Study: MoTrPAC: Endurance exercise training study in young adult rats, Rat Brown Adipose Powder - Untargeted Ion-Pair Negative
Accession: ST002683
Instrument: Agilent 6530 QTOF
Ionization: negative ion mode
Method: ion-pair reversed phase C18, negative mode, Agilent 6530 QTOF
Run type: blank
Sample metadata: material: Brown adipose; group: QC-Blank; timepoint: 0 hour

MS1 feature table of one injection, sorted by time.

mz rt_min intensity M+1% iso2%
495.928 1.83 1.5e3 - -
436.947 1.85 4.0e3 - -
272.939 1.85 2.1e3 - -
513.946 1.85 1.8e3 - -
646.990 1.85 1.7e3 - -
201.026 1.85 1.6e3 - -
442.967 1.85 1.5e3 - -
114.935 1.86 2.9e3 - -
560.965 1.86 2.5e3 - -
219.005 1.86 1.9e3 - -
546.991 1.86 1.7e3 - -
650.849 1.86 1.7e3 - -
294.916 1.86 1.6e3 - -
563.987 1.86 1.6e3 - -
636.879 1.88 3.1e3 - -
458.923 1.88 2.1e3 - -
622.962 1.88 2.1e3 - -
374.893 1.88 2.0e3 - -
414.934 1.88 1.5e3 - -
651.925 1.88 1.5e3 - -
600.955 1.90 3.9e3 - -
696.986 1.90 3.6e3 - -
735.914 1.90 2.0e3 - -
584.998 1.90 1.9e3 - -
458.984 1.90 1.6e3 - -
372.925 1.90 1.6e3 - -
718.950 1.90 1.5e3 - -
219.978 1.91 4.2e3 - -
452.920 1.91 3.8e3 - -
608.907 1.91 3.4e3 40 -
642.967 1.91 2.2e3 - -
574.833 1.91 2.2e3 - -
417.980 1.91 1.8e3 - -
496.939 1.91 1.8e3 - -
880.952 1.91 1.6e3 - -
541.977 1.91 1.5e3 - -
610.906 1.93 3.8e3 - -
698.933 1.93 3.6e3 - -
710.881 1.93 3.5e3 - -
692.913 1.93 3.4e3 56 -
762.962 1.93 3.0e3 - -
478.968 1.93 2.7e3 - -
580.934 1.93 2.4e3 - -
593.942 1.93 2.1e3 - -
732.840 1.93 1.9e3 - -
752.889 1.93 1.8e3 - -
794.874 1.93 1.6e3 - -
652.918 1.95 3.3e3 - -
536.909 1.95 3.2e3 - -
708.882 1.95 3.0e3 - -
468.886 1.95 3.0e3 - -
540.002 1.95 2.9e3 - -
669.006 1.95 2.6e3 - -
612.902 1.95 2.6e3 - -
530.905 1.95 2.4e3 - -
214.897 1.95 2.3e3 - -
477.964 1.95 2.2e3 - -
540.927 1.95 1.9e3 - -
438.961 1.95 1.9e3 - -
638.882 1.95 1.8e3 - -
218.854 1.95 1.8e3 - -
479.961 1.95 1.5e3 - -
548.874 1.95 1.5e3 - -
732.928 1.96 4.4e3 - -
662.987 1.96 4.3e3 - -
454.900 1.96 3.1e3 - -
550.953 1.96 3.1e3 - -
469.031 1.96 3.0e3 - -
559.964 1.96 2.9e3 - -
456.930 1.96 2.9e3 - -
816.919 1.96 2.6e3 - -
577.939 1.96 2.6e3 - -
327.038 1.96 2.6e3 - -
700.924 1.96 2.4e3 - -
575.950 1.96 2.4e3 - -
212.920 1.96 2.3e3 - -
660.942 1.96 2.2e3 - -
175.963 1.96 2.1e3 - -
465.987 1.96 2.1e3 - -
538.926 1.96 2.0e3 - -
520.966 1.96 1.8e3 - -
582.928 1.96 1.6e3 - -
615.920 1.96 1.6e3 - -
584.991 1.96 1.6e3 - -
699.927 1.96 1.5e3 - -
872.870 1.96 1.5e3 - -
452.918 1.98 3.4e3 - -
483.973 1.98 2.9e3 - -
718.882 1.98 2.8e3 - -
470.881 1.98 2.6e3 - -
390.965 1.98 2.2e3 - -
754.935 1.98 1.9e3 - -
496.877 1.98 1.8e3 - -
392.858 1.98 1.8e3 - -
429.948 1.98 1.8e3 - -
386.885 1.98 1.8e3 - -
635.882 1.98 1.7e3 - -
775.918 1.98 1.6e3 - -
118.929 1.98 1.5e3 - -
697.921 1.98 1.5e3 - -
557.862 1.98 1.5e3 - -
614.983 2.00 4.5e3 - -
644.989 2.00 4.4e3 - -
494.937 2.00 4.3e3 - -
716.933 2.00 3.5e3 - -
634.887 2.00 3.4e3 - -
690.910 2.00 3.2e3 - -
375.996 2.00 3.2e3 - -
714.887 2.00 3.0e3 - -
740.941 2.00 3.0e3 - -
409.040 2.00 2.3e3 - -
682.958 2.00 2.2e3 - -
654.924 2.00 2.1e3 - -
780.939 2.00 2.1e3 - -
636.960 2.00 1.9e3 - -
392.855 2.00 1.8e3 - -
388.878 2.00 1.8e3 - -
551.034 2.00 1.8e3 - -
721.976 2.00 1.8e3 - -
511.012 2.00 1.7e3 - -
252.971 2.00 1.7e3 - -
717.948 2.00 1.7e3 - -
595.942 2.00 1.5e3 - -
680.961 2.01 4.3e3 - -
632.889 2.01 4.1e3 - -
564.986 2.01 3.9e3 - -
472.868 2.01 3.7e3 - -
802.975 2.01 3.2e3 - -
376.922 2.01 2.8e3 - -
878.960 2.01 2.7e3 - -
458.929 2.01 2.7e3 - -
641.965 2.01 2.5e3 - -
436.074 2.01 2.4e3 - -
492.830 2.01 2.1e3 - -
611.913 2.01 2.1e3 - -
354.943 2.01 2.1e3 - -
758.939 2.01 2.0e3 - -
374.892 2.01 1.9e3 - -
760.955 2.01 1.9e3 - -
535.913 2.01 1.7e3 - -
872.945 2.01 1.7e3 - -
713.874 2.01 1.7e3 - -
637.879 2.01 1.7e3 - -
249.979 2.01 1.6e3 - -
590.937 2.01 1.6e3 - -
750.808 2.01 1.6e3 - -
711.882 2.01 1.5e3 - -
726.974 2.01 1.5e3 - -
742.937 2.01 1.5e3 - -
450.921 2.03 4.1e3 - -
370.921 2.03 3.5e3 - -
560.966 2.03 3.3e3 - -
596.947 2.03 2.8e3 - -
238.971 2.03 2.7e3 - -
471.969 2.03 2.4e3 - -
553.971 2.03 2.3e3 - -
446.905 2.03 2.2e3 - -
838.947 2.03 2.2e3 - -
650.842 2.03 2.0e3 - -
730.842 2.03 2.0e3 - -
401.968 2.03 2.0e3 - -
448.905 2.03 1.9e3 - -
709.019 2.03 1.9e3 - -
613.909 2.03 1.9e3 - -
796.885 2.03 1.8e3 - -
378.984 2.03 1.6e3 - -
526.905 2.03 1.6e3 - -
319.952 2.03 1.5e3 - -
368.922 2.05 4.6e3 - -
674.941 2.05 4.4e3 34 74
223.020 2.05 3.8e3 - -
173.014 2.05 3.4e3 - -
231.979 2.05 3.1e3 - -
778.921 2.05 2.6e3 - -
774.918 2.05 2.5e3 - -
778.990 2.05 2.5e3 - -
654.845 2.05 2.4e3 - -
612.907 2.05 2.4e3 - -
396.978 2.05 2.3e3 - -
792.889 2.05 2.2e3 66 -
856.925 2.05 2.1e3 - -
574.838 2.05 2.1e3 - -
395.975 2.05 2.1e3 - -
726.989 2.05 2.0e3 - -
430.928 2.05 1.9e3 - -
812.849 2.05 1.7e3 - -
822.936 2.05 1.7e3 - -
377.967 2.05 1.6e3 - -
874.893 2.05 1.5e3 - -
384.919 2.05 1.5e3 - -
374.926 2.06 4.5e3 - -
696.922 2.06 4.1e3 - -
460.910 2.06 4.1e3 - -
352.947 2.06 4.0e3 - -
796.962 2.06 4.0e3 42 -
594.934 2.06 4.0e3 - -
428.932 2.06 3.2e3 - -
478.880 2.06 3.2e3 - -
300.010 2.06 3.2e3 - -
814.932 2.06 3.1e3 40 -
474.859 2.06 3.0e3 - -
772.912 2.06 2.9e3 - -
626.878 2.06 2.8e3 55 105
383.985 2.06 2.7e3 - -
776.913 2.06 2.3e3 - -
258.991 2.06 2.3e3 - -
790.880 2.06 2.3e3 - -
237.950 2.06 2.3e3 - -
820.950 2.06 2.1e3 - -
660.934 2.06 2.1e3 - -
620.929 2.06 2.0e3 - -
638.882 2.06 1.9e3 - -
790.939 2.06 1.9e3 - -
347.011 2.06 1.7e3 - -
319.975 2.06 1.6e3 - -
728.850 2.06 1.6e3 - -
270.943 2.08 4.2e3 - -
722.971 2.08 3.6e3 - -
514.950 2.08 3.2e3 - -
618.916 2.08 3.1e3 49 -
528.905 2.08 3.1e3 - -
678.951 2.08 2.8e3 - -
694.906 2.08 2.6e3 - -
630.868 2.08 2.6e3 - -
712.874 2.08 2.5e3 - -
538.932 2.08 2.3e3 - -
744.992 2.08 2.2e3 - -
646.986 2.08 2.2e3 - -
544.878 2.08 2.2e3 - -
736.922 2.08 2.0e3 - -
542.917 2.08 2.0e3 - -
854.913 2.08 1.9e3 - -
568.926 2.08 1.9e3 - -
502.996 2.08 1.9e3 - -
872.883 2.08 1.8e3 - -
402.977 2.08 1.7e3 - -
656.845 2.08 1.7e3 - -
480.875 2.08 1.6e3 - -
646.843 2.08 1.6e3 - -
860.991 2.08 1.6e3 - -
485.024 2.08 1.5e3 - -
650.931 2.10 4.0e3 - -
235.979 2.10 3.5e3 - -
738.953 2.10 3.4e3 50 -
716.888 2.10 2.2e3 - -
884.980 2.10 2.1e3 - -
540.928 2.10 2.0e3 - -
804.970 2.10 2.0e3 - -
581.989 2.10 2.0e3 - -
570.923 2.10 2.0e3 - -
898.928 2.10 2.0e3 - -
462.126 2.10 1.8e3 - -
201.026 2.10 1.7e3 - -
817.925 2.10 1.6e3 - -
726.849 2.10 1.6e3 - -
383.010 2.10 1.6e3 - -
814.840 2.10 1.6e3 - -
568.850 2.10 1.5e3 - -
732.931 2.11 4.1e3 37 98
578.936 2.11 3.0e3 - -
398.873 2.11 2.4e3 - -
520.960 2.11 2.3e3 - -
359.014 2.11 1.9e3 - -
840.943 2.11 1.9e3 - -
458.992 2.11 1.8e3 - -
396.963 2.11 1.8e3 - -
878.887 2.11 1.6e3 - -
634.950 2.13 3.3e3 - -
639.976 2.13 3.0e3 - -
785.005 2.13 2.7e3 - -
711.873 2.13 1.6e3 - -
560.883 2.13 1.6e3 - -
429.090 2.15 4.2e3 - -
399.985 2.15 2.9e3 - -
220.996 2.15 2.2e3 - -
540.992 2.15 2.2e3 - -
546.019 2.15 2.0e3 - -
201.906 2.15 1.7e3 - -
460.982 2.16 1.8e3 - -
271.100 2.18 4.1e3 - -
424.180 2.18 2.7e3 - -
365.059 2.18 2.6e3 - -
718.063 2.18 2.5e3 - -
389.968 2.18 2.2e3 - -
118.929 2.18 1.8e3 - -
615.087 2.18 1.8e3 - -
447.062 2.18 1.8e3 - -
376.988 2.18 1.7e3 - -
800.067 2.18 1.7e3 - -
649.929 2.18 1.6e3 - -
451.076 2.20 3.1e3 - -
434.016 2.20 3.1e3 - -
798.068 2.20 2.6e3 - -
539.099 2.20 2.3e3 - -
552.947 2.20 2.2e3 - -
780.097 2.20 2.2e3 - -
692.074 2.20 2.2e3 - -
529.178 2.20 2.1e3 - -
704.113 2.20 2.1e3 - -
452.188 2.20 2.0e3 - -
430.038 2.20 1.9e3 - -
874.054 2.20 1.7e3 - -
717.069 2.20 1.7e3 - -
557.069 2.20 1.7e3 - -
768.001 2.20 1.6e3 - -
475.070 2.20 1.6e3 - -
369.068 2.20 1.6e3 - -
880.073 2.20 1.5e3 - -
371.191 2.21 3.8e3 - -
698.094 2.21 3.4e3 - -
611.182 2.21 2.9e3 - -
533.080 2.21 2.8e3 - -
532.979 2.21 2.7e3 - -
506.182 2.21 2.6e3 - -
459.105 2.21 2.5e3 - -
511.101 2.21 2.3e3 - -
620.938 2.21 2.3e3 - -
221.086 2.21 2.2e3 - -
459.210 2.21 2.2e3 - -
116.972 2.21 2.1e3 - -
348.194 2.21 2.0e3 - -
689.991 2.21 1.9e3 - -
629.154 2.21 1.8e3 - -
727.004 2.21 1.7e3 - -
635.172 2.21 1.6e3 - -
693.185 2.21 1.6e3 - -
512.041 2.23 3.7e3 - -
464.121 2.23 3.6e3 - -
617.200 2.23 2.6e3 - -
496.936 2.23 2.5e3 - -
711.155 2.23 2.4e3 - -
471.168 2.23 2.2e3 - -
555.062 2.23 2.2e3 - -
529.075 2.23 2.1e3 - -
785.001 2.23 2.0e3 - -
736.036 2.23 1.7e3 - -
572.031 2.23 1.7e3 - -
295.100 2.23 1.5e3 - -
237.972 2.25 2.4e3 - -
762.964 2.25 1.9e3 - -
572.940 2.25 1.6e3 - -
693.920 2.26 1.8e3 - -
774.080 2.26 1.7e3 - -
401.977 2.26 1.6e3 - -
131.916 2.28 3.4e3 - -
454.895 2.28 2.7e3 - -
712.868 2.28 2.1e3 - -
635.966 2.28 2.0e3 - -
580.931 2.28 1.7e3 - -
769.916 2.28 1.5e3 - -
615.924 2.28 1.5e3 - -
512.933 2.30 2.9e3 - -
740.938 2.30 2.5e3 - -
432.948 2.30 2.4e3 - -
630.875 2.30 2.4e3 - -
878.964 2.30 2.3e3 - -
611.921 2.30 2.1e3 - -
568.928 2.30 2.0e3 - -
646.995 2.30 1.9e3 - -
733.930 2.30 1.9e3 - -
374.893 2.30 1.8e3 - -
531.913 2.30 1.7e3 - -
353.963 2.30 1.7e3 - -
492.831 2.30 1.6e3 - -
475.971 2.31 3.6e3 - -
750.913 2.31 2.1e3 - -
718.878 2.31 2.0e3 - -
838.948 2.31 1.9e3 - -
511.953 2.33 3.6e3 - -
531.984 2.33 3.0e3 - -
560.972 2.33 2.6e3 - -
713.962 2.33 2.1e3 - -
567.925 2.33 2.0e3 - -
676.939 2.33 2.0e3 - -
119.948 2.33 1.9e3 - -
636.061 2.35 3.9e3 - -
434.015 2.35 3.7e3 - -
314.066 2.35 3.2e3 - -
551.950 2.35 2.7e3 - -
734.049 2.35 2.5e3 - -
687.999 2.35 2.2e3 - -
690.000 2.35 2.2e3 - -
651.926 2.35 1.9e3 - -
636.967 2.35 1.8e3 - -
770.004 2.35 1.8e3 - -
283.264 2.35 1.7e3 - -
715.064 2.35 1.6e3 - -
352.012 2.36 4.4e3 - -
455.996 2.36 4.4e3 - -
375.097 2.36 3.3e3 - -
710.048 2.36 2.7e3 58 -
793.158 2.36 2.7e3 - -
555.970 2.36 2.3e3 - -
694.012 2.36 2.2e3 - -
728.023 2.36 2.2e3 - -
752.034 2.36 2.1e3 - -
218.854 2.36 2.1e3 - -
255.233 2.36 2.1e3 - -
377.103 2.36 2.0e3 - -
472.968 2.36 1.9e3 - -
